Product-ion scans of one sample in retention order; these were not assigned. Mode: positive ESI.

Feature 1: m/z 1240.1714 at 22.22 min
> 50 %: [1133.0148 1190.9641]
10–50 %: [1102.9374 1117.0195 1132.0516 1204.9697 1206.8190 1223.0248]
≤ 10 %: [832.8972 1014.1287 1015.0480 1027.0647 1028.0809 1029.0392 1100.9882 1102.0033 1114.9817 1116.0592 1131.0437 1191.7052 1192.6936 1222.1515]

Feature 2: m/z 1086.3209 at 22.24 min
> 50 %: [1038.2903]
10–50 %: [342.0987 355.1248 356.1529 429.1827 430.1510 503.0878 504.2944 997.1849 1008.1343 1021.6241 1037.3326 1051.9032 1052.5153]
≤ 10 %: [267.0477 371.1912 445.1702 474.8968 518.7158 576.9703 800.2048 1071.0880]

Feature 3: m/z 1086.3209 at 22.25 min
> 50 %: [355.0850 429.0355 1037.1901]
10–50 %: [281.2763 324.9502 371.2509 503.0862 829.3484 894.1205 1036.0774 1050.8380 1051.4561]
≤ 10 %: [373.1304 519.2514 577.3653 669.2416 845.7961 863.8817 998.2041 1041.4357 1049.7123 1070.2839]

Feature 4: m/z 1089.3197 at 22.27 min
> 50 %: [1040.2825]
10–50 %: [354.9432 356.1757 357.0275 358.1196 431.0915 432.1137 578.4251 662.5861 743.4874 1053.2965]
≤ 10 %: [280.9249 343.0994 429.1528 448.1570 505.4358 522.1036 577.2039 579.2746 817.7322 1038.7545 1075.9174]

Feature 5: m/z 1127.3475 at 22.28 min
> 50 %: [1039.1348]
10–50 %: [905.1345 951.1337 965.0446]
≤ 10 %: [400.8244 503.2271 537.0433 683.3190 742.9961 798.5598 799.7964 807.7571 827.6956 871.8323 877.0525 965.7368 1067.0939 1068.7885 1076.1620 1077.2423 1090.9536 1104.2148]

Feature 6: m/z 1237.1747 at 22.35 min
> 50 %: [1101.0087 1189.0409 1203.0284 1205.0039]
10–50 %: [1027.0629 1115.0712 1130.8577 1188.2932 1220.4836 1221.1100]
≤ 10 %: [892.9075 939.0958 967.0936 1012.2053 1013.0321 1026.2494 1043.1104 1098.8820 1100.0686 1114.2119 1116.8499 1221.9895]

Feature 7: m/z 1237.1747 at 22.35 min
> 50 %: [1188.0634 1220.0620]
10–50 %: [1100.0757 1114.2175 1202.0728 1204.1055]
≤ 10 %: [937.9606 966.2104 1012.1129 1025.1075 1026.1221 1099.1765 1113.2255 1116.1560 1129.3761 1130.2347 1188.7572 1189.8490 1200.9668 1202.9000 1204.8279 1218.5320]

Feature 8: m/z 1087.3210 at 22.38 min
> 50 %: [1055.1339 1071.1897]
10–50 %: [967.0718 1070.3922]
≤ 10 %: [341.0147 355.1703 356.9445 447.1761 502.9281 611.0273 638.1215 800.0580 869.7874 892.9841 1037.7177 1039.1620 1041.5056 1048.0050 1051.3750 1056.5065 1071.9696]

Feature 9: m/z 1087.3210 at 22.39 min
> 50 %: [1054.1954 1070.0585]
10–50 %: [966.1055]
≤ 10 %: [354.9230 356.1504 743.3492 758.0759 800.2366 849.3039 877.9739 909.9755 999.1089 1027.6300 1038.1602 1052.2794 1070.8484]

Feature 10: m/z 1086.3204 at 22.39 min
> 50 %: [1053.1122 1069.1390]
10–50 %: [965.1255 1052.4888 1068.4382]
≤ 10 %: [341.0726 429.0989 445.1794 803.1643 997.9637 1037.3254 1070.3926]

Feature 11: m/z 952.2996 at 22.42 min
> 50 %: [903.3100]
10–50 %: [237.1296 902.3907]
≤ 10 %: [311.1385 355.1345 371.1351 385.1339 533.1662 607.1828 681.2728 904.0114]

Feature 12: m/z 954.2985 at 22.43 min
> 50 %: [237.0793]
10–50 %: [238.0800 239.0761]
≤ 10 %: [149.0450 163.0605 207.0322 207.0687 208.0688 221.0841 223.0638 225.0466 281.0512 311.0982 312.0990 313.0956 355.0702]

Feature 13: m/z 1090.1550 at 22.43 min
> 50 %: [1057.2024 1073.0002]
10–50 %: [969.0421 1056.4855]
≤ 10 %: [467.4477 743.8460 807.1694 808.0234 881.0594 967.0075 1041.2739 1050.1003 1052.5658 1073.6440 1075.0961 1075.8110 1077.7799]

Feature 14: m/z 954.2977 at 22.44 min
> 50 %: [237.0791]
10–50 %: [238.0797 239.0758]
≤ 10 %: [163.0599 165.0562 207.0673 208.0681 209.0662 223.0640 240.0768 241.0742 256.0318 311.0981 312.0959 313.1007 356.2564 410.3009 426.1847 456.2042 586.5204 641.0797 951.0243]

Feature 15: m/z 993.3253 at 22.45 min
> 50 %: [149.0448 221.0844 594.9357 728.9234]
10–50 %: [147.0656 207.0338 225.0439 281.0508 341.0196 400.9842 460.9516 534.9702 608.9880 654.9025 668.9526 742.9749]
≤ 10 %: [167.0551 239.0948 299.0598 326.9652 415.0374 475.0012]

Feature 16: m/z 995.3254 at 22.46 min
> 50 %: [907.1346]
10–50 %: [833.1181 906.2231]
≤ 10 %: [221.1071 223.1890 608.9709 624.1679 685.0886 699.2022 743.0897 745.1232 773.2273 818.1198 819.1231 830.9858 832.1393 905.2007]

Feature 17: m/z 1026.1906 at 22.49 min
> 50 %: [993.0792]
10–50 %: [905.0458 1009.0609]
≤ 10 %: [817.0009 831.0188 919.0375 991.7960 993.7625]

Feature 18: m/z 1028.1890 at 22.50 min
> 50 %: [994.0790 995.0621]
10–50 %: [906.0526 907.0308 1010.2068 1011.1071]
≤ 10 %: [819.0340 833.0793 905.0086 921.1302 995.7234]

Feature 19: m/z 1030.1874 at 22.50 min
> 50 %: [996.1804 997.0587]
10–50 %: [908.0577 909.0322 995.5001 1012.0689 1013.0631]
≤ 10 %: [820.0282 821.1036 834.0524 835.1117 906.0392 907.0875 922.1771 923.2176 997.8432]

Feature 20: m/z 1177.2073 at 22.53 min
> 50 %: [1129.1670 1143.2032]
10–50 %: [967.1204 1041.1051 1055.1337 1142.5469 1145.1511 1161.2156]
≤ 10 %: [779.2216 792.2106 879.0225 952.1781 953.0465 966.1439 981.1448 1040.1547 1054.3524 1070.1536 1071.2740 1128.2123 1144.4543 1160.3470]

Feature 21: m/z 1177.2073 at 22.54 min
> 50 %: [1128.0839 1142.2084]
10–50 %: [966.0503 1039.1295 1040.0255 1054.0870 1127.4778 1141.1746 1144.0894 1159.9531]
≤ 10 %: [818.0889 878.0310 906.1006 951.0451 952.0538 965.0316 980.2228 1052.9740 1070.1045 1089.1316 1143.4601 1160.8922]

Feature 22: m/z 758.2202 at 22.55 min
> 50 %: [281.0515 341.0182]
10–50 %: [147.0659 149.0451 207.0327 221.0847 222.0852 225.0433 282.0519 299.0622 300.0624 326.9663 342.0186 344.9770 355.0706 356.0710 359.0289 360.0293 415.0373 416.0376 429.0891]
≤ 10 %: [239.0953]

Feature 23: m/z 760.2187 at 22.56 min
> 50 %: [149.0449 221.0844 281.0512 341.0178]
10–50 %: [147.0657 207.0324 225.0432 282.0516 283.0484 299.0619 300.0622 301.0591 342.0183 343.0157 355.0702 356.0706 357.0677 359.0286 361.0262 415.0369 416.0372 417.0351]

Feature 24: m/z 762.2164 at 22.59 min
> 50 %: [281.0781 282.0624 283.0378 431.0502 505.1199 506.0806]
10–50 %: [284.0337 285.0116 298.9544 301.0285 342.0142 343.0045 356.0273 357.0425 429.0704 430.0954 432.0586 433.0488 503.0933 504.1519 507.0425]
≤ 10 %: [744.1399]

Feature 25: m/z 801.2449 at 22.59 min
> 50 %: [184.0327]
10–50 %: [185.0658 782.7276]
≤ 10 %: [506.9456 772.1116 783.8192 792.7036]

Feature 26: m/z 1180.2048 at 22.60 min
> 50 %: [1043.0718 1131.1018 1145.1821]
10–50 %: [792.9862 955.0475 969.0085 1042.2350 1057.0443 1144.5322 1146.9816]
≤ 10 %: [793.7883 880.9732 885.1006 953.9908 967.1265 967.9883 1041.1239 1072.0632 1073.1387 1129.9436 1162.4900 1163.1964]

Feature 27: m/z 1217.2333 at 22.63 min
> 50 %: [818.8223]
10–50 %: [831.6366]
≤ 10 %: [617.8477 657.5174 776.2593 789.5388 795.6152 799.4648 801.0419 805.6857 823.7089 832.2860 834.5580 897.2203 909.4427 910.5697 962.8654 1042.1066 1129.0591 1130.1235 1185.2402 1188.3802]

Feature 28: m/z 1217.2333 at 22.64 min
> 50 %: [830.7966 909.7218 922.1700 1129.0228]
10–50 %: [485.4164 591.3481 599.8074 625.2131 755.0219 793.8043 799.7432 801.6482 813.7168 818.3412 819.0930 835.2088 903.2137 913.8256 1041.0366 1167.0334 1185.0660 1214.7089]

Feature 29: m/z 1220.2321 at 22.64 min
> 50 %: [805.6859 819.6586 821.6231]
10–50 %: [371.1807 593.5135 675.6728 795.5656 796.8303 820.5920 822.8075 826.0233 834.2704 871.6757 911.8685 925.3517 970.4530 987.9416 1131.3636 1132.1113 1187.7059 1207.4429 1210.5282]

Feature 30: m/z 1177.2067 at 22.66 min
> 50 %: [1143.1688]
10–50 %: [1040.4301 1041.1367 1055.1703 1129.0822]
≤ 10 %: [757.0049 802.9564 819.1408 879.0455 907.0510 953.0316 965.3464 966.3545 967.1053 1039.2727 1057.2462 1069.1687 1071.1472 1141.8618 1143.8967 1145.0939 1161.2262]

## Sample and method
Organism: Homo sapiens
Study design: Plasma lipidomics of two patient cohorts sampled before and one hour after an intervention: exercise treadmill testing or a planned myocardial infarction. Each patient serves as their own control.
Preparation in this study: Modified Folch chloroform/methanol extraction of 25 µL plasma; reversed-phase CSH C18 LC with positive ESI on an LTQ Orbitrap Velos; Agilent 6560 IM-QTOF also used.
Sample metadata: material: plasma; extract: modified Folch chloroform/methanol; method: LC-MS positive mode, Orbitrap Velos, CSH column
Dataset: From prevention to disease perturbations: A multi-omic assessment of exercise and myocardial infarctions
